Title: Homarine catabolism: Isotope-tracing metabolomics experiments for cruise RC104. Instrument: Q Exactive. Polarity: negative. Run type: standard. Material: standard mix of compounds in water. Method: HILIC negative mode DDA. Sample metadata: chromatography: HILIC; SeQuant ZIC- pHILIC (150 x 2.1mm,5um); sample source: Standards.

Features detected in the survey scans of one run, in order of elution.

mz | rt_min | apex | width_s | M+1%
108.019 | 1.84 | 4.2e4 | 9 | -
173.082 | 1.84 | 3.5e4 | 9 | -
174.078 | 1.84 | 1.9e4 | 16 | -
123.066 | 1.84 | 1.9e4 | 12 | -
151.061 | 1.84 | 1.8e4 | 14 | -
158.046 | 1.84 | 1.6e4 | 21 | -
135.035 | 1.84 | 1.6e4 | 39 | -
116.034 | 1.84 | 1.5e4 | 15 | -
248.973 | 1.87 | 1.3e4 | 27 | -
139.050 | 1.87 | 1.3e4 | 18 | -
211.067 | 1.87 | 1.2e4 | 12 | -
211.280 | 1.89 | 4.1e4 | 21 | -
157.086 | 1.89 | 1.6e4 | 13 | -
213.055 | 1.89 | 1.1e4 | 17 | -
235.134 | 1.89 | 1.1e4 | 13 | -
172.062 | 1.91 | 3.3e4 | 13 | -
160.014 | 1.91 | 1.3e4 | 38 | -
128.034 | 1.91 | 1.2e4 | 79 | -
117.019 | 1.91 | 1.1e4 | 25 | -
80.916 | 1.93 | 2.3e4 | 41 | -
140.045 | 1.93 | 1.3e4 | 45 | -
117.045 | 1.93 | 1.1e4 | 10 | -
121.028 | 1.95 | 2.4e4 | 12 | -
337.330 | 1.95 | 1.8e4 | 42 | -
106.942 | 1.95 | 1.5e4 | 10 | -
216.076 | 1.95 | 1.1e4 | 11 | -
96.984 | 1.98 | 1.6e4 | 12 | -
76.987 | 2.00 | 4.9e4 | 8 | -
212.018 | 2.00 | 3.9e4 | 35 | -
69.008 | 2.00 | 2.6e4 | 28 | -
94.003 | 2.00 | 2.2e4 | 5 | -
202.073 | 2.00 | 1.7e4 | 33 | -
67.029 | 2.00 | 1.5e4 | 6 | -
117.054 | 2.00 | 1.3e4 | 32 | -
207.944 | 2.02 | 1.8e4 | 33 | -
61.003 | 2.02 | 1.7e4 | 21 | -
109.076 | 2.02 | 1.3e4 | 45 | -
202.959 | 2.08 | 3.4e4 | 22 | -
121.028 | 2.08 | 2.8e4 | 12 | -
87.007 | 2.08 | 1.5e4 | 96 | -
211.280 | 2.10 | 4.4e4 | 15 | -
265.157 | 2.10 | 1.6e4 | 63 | -
158.071 | 2.10 | 1.1e4 | 16 | -
61.002 | 2.12 | 1.8e4 | 22 | -
162.078 | 2.15 | 2.0e4 | 10 | -
104.024 | 2.15 | 1.7e4 | 30 | -
474.286 | 2.17 | 1.2e4 | 21 | -
558.248 | 2.19 | 2.0e4 | 19 | -
120.019 | 2.19 | 1.6e4 | 31 | -
203.093 | 2.19 | 1.3e4 | 16 | -
146.054 | 2.19 | 1.2e4 | 12 | -
114.989 | 2.19 | 1.1e4 | 15 | -
211.067 | 2.22 | 1.5e4 | 61 | -
94.038 | 2.22 | 1.2e4 | 22 | -
148.062 | 2.22 | 1.1e4 | 33 | -
149.060 | 2.26 | 2.1e4 | 14 | -
125.899 | 2.26 | 1.2e4 | 17 | -
212.132 | 2.29 | 3.9e4 | 42 | -
121.028 | 2.29 | 3.3e4 | 13 | -
156.995 | 2.29 | 2.6e4 | 10 | -
297.153 | 2.29 | 1.7e4 | 14 | -
117.091 | 2.29 | 1.3e4 | 21 | -
61.014 | 2.32 | 2.7e4 | 20 | -
129.055 | 2.32 | 1.7e4 | 37 | -
171.102 | 2.32 | 1.5e4 | 26 | -
599.262 | 2.32 | 1.1e4 | 9 | -
211.280 | 2.34 | 4.1e4 | 13 | -
171.011 | 2.37 | 2.5e4 | 11 | -
241.073 | 2.37 | 2.3e4 | 11 | -
337.089 | 2.37 | 1.8e4 | 9 | -
212.025 | 2.37 | 1.7e4 | 66 | -
135.044 | 2.38 | 7.0e4 | 4 | -
89.023 | 2.38 | 3.2e4 | 25 | -
530.279 | 2.38 | 1.5e4 | 7 | -
334.114 | 2.41 | 2.4e4 | 5 | -
202.072 | 2.43 | 2.5e4 | 21 | -
151.062 | 2.43 | 1.7e4 | 44 | -
175.062 | 2.45 | 4.9e4 | 9 | -
90.008 | 2.45 | 3.8e4 | 6 | -
173.046 | 2.45 | 3.6e4 | 5 | -
160.051 | 2.45 | 3.3e4 | 20 | -
210.078 | 2.45 | 3.3e4 | 4 | -
110.043 | 2.45 | 3.1e4 | 20 | -
200.093 | 2.45 | 3.0e4 | 13 | -
187.062 | 2.45 | 2.7e4 | 9 | -
150.030 | 2.45 | 2.7e4 | 8 | -
185.083 | 2.45 | 2.7e4 | 6 | -
183.067 | 2.45 | 2.5e4 | 13 | -
164.046 | 2.45 | 2.1e4 | 17 | -
148.062 | 2.45 | 1.8e4 | 18 | -
201.077 | 2.45 | 1.7e4 | 15 | -
188.092 | 2.45 | 1.7e4 | 29 | -
191.057 | 2.45 | 1.6e4 | 27 | -
250.036 | 2.45 | 1.6e4 | 49 | -
119.048 | 2.45 | 1.6e4 | 30 | -
151.050 | 2.45 | 1.5e4 | 31 | -
160.062 | 2.45 | 1.4e4 | 13 | -
92.928 | 2.45 | 1.2e4 | 38 | -
61.036 | 2.48 | 4.0e4 | 8 | -
94.992 | 2.48 | 3.9e4 | 28 | -
90.932 | 2.48 | 2.8e4 | 27 | -
244.906 | 2.48 | 2.2e4 | 43 | -
121.028 | 2.48 | 2.2e4 | 8 | -
211.913 | 2.48 | 1.8e4 | 20 | -
204.913 | 2.49 | 4.2e4 | 49 | -
100.003 | 2.49 | 1.2e4 | 36 | -
228.932 | 2.51 | 6.0e4 | 43 | -
140.965 | 2.51 | 4.5e4 | 38 | -
178.902 | 2.51 | 1.5e4 | 31 | -
98.933 | 2.51 | 1.4e4 | 19 | -
123.066 | 2.51 | 1.3e4 | 30 | -
248.973 | 2.51 | 1.1e4 | 11 | -
180.957 | 2.54 | 3.9e4 | 42 | 22
222.914 | 2.54 | 2.9e4 | 26 | -
178.933 | 2.54 | 1.5e4 | 27 | -
109.028 | 2.54 | 1.4e4 | 28 | -
108.055 | 2.56 | 5.5e4 | 34 | -
114.018 | 2.56 | 4.9e4 | 31 | -
93.008 | 2.56 | 4.7e4 | 26 | -
96.008 | 2.56 | 3.2e4 | 42 | -
135.055 | 2.56 | 2.5e4 | 28 | -
117.045 | 2.56 | 1.7e4 | 32 | -
134.059 | 2.56 | 1.4e4 | 44 | -
172.070 | 2.56 | 1.2e4 | 9 | -
173.082 | 2.58 | 5.8e4 | 35 | -
146.035 | 2.58 | 3.7e4 | 31 | -
101.980 | 2.58 | 3.2e4 | 46 | -
98.035 | 2.58 | 2.6e4 | 26 | -
166.061 | 2.58 | 2.3e4 | 31 | -
158.071 | 2.58 | 2.1e4 | 19 | -
106.048 | 2.58 | 1.9e4 | 13 | -
146.054 | 2.58 | 1.9e4 | 16 | -
61.014 | 2.58 | 1.8e4 | 35 | -
147.030 | 2.58 | 1.5e4 | 31 | -
182.931 | 2.58 | 1.4e4 | 52 | -
128.034 | 2.58 | 1.4e4 | 21 | -
134.046 | 2.58 | 1.2e4 | 32 | -
178.061 | 2.58 | 1.2e4 | 26 | -
177.041 | 2.58 | 1.2e4 | 12 | -
141.066 | 2.58 | 1.2e4 | 21 | -
115.029 | 2.58 | 1.2e4 | 21 | -
139.917 | 2.58 | 1.1e4 | 19 | -
114.901 | 2.58 | 1.1e4 | 31 | -
95.975 | 2.61 | 5.6e4 | 78 | -
156.942 | 2.61 | 3.5e4 | 19 | -
103.919 | 2.61 | 2.3e4 | 49 | -
154.946 | 2.61 | 1.2e4 | 24 | -
106.942 | 2.63 | 2.1e4 | 32 | -
167.952 | 2.63 | 1.6e4 | 36 | -
312.902 | 2.63 | 1.1e4 | 19 | -
104.024 | 2.65 | 2.5e4 | 32 | -
116.034 | 2.65 | 1.7e4 | 7 | -
310.878 | 2.65 | 1.3e4 | 36 | -
111.019 | 2.68 | 3.7e4 | 33 | -
246.930 | 2.68 | 2.7e4 | 30 | -
272.019 | 2.68 | 2.4e4 | 47 | -
112.050 | 2.68 | 2.0e4 | 40 | -
158.054 | 2.68 | 1.2e4 | 15 | -
154.993 | 2.70 | 1.2e4 | 18 | -
93.045 | 2.70 | 1.2e4 | 12 | -
152.996 | 2.72 | 3.2e4 | 14 | -
156.942 | 2.72 | 2.3e4 | 24 | -
184.007 | 2.72 | 1.6e4 | 68 | -
211.280 | 2.74 | 4.1e4 | 16 | -
121.028 | 2.74 | 3.0e4 | 16 | -
90.008 | 2.76 | 3.7e4 | 11 | -
184.062 | 2.76 | 2.5e4 | 11 | -
207.944 | 2.76 | 2.1e4 | 49 | -
138.940 | 2.76 | 1.8e4 | 43 | -
61.002 | 2.76 | 1.8e4 | 16 | -
228.088 | 2.76 | 1.7e4 | 27 | -
204.088 | 2.76 | 1.5e4 | 27 | -
85.998 | 2.76 | 1.3e4 | 18 | -
162.066 | 2.79 | 6.8e4 | 34 | -
149.046 | 2.79 | 6.3e4 | 21 | -
66.008 | 2.79 | 6.2e4 | 12 | -
198.078 | 2.79 | 5.7e4 | 7 | -
144.056 | 2.79 | 5.3e4 | 38 | -
108.019 | 2.79 | 5.1e4 | 32 | -
189.077 | 2.79 | 5.0e4 | 12 | -
134.071 | 2.79 | 4.8e4 | 34 | -
177.077 | 2.79 | 4.6e4 | 24 | -
135.067 | 2.79 | 4.4e4 | 18 | -
146.071 | 2.79 | 4.3e4 | 42 | -
172.062 | 2.79 | 4.3e4 | 18 | -
100.039 | 2.79 | 4.1e4 | 26 | -
190.073 | 2.79 | 3.8e4 | 13 | -
119.060 | 2.79 | 3.7e4 | 15 | -
161.082 | 2.79 | 3.7e4 | 14 | -
225.089 | 2.79 | 3.4e4 | 12 | -
140.045 | 2.79 | 3.4e4 | 6 | -
162.078 | 2.79 | 3.3e4 | 18 | -
161.046 | 2.79 | 3.2e4 | 24 | -
133.040 | 2.79 | 3.1e4 | 22 | -
202.073 | 2.79 | 2.9e4 | 10 | -
188.057 | 2.79 | 2.9e4 | 8 | -
120.019 | 2.79 | 2.6e4 | 17 | -
117.019 | 2.79 | 2.5e4 | 6 | -
138.030 | 2.79 | 2.5e4 | 54 | -
115.014 | 2.79 | 2.5e4 | 9 | -
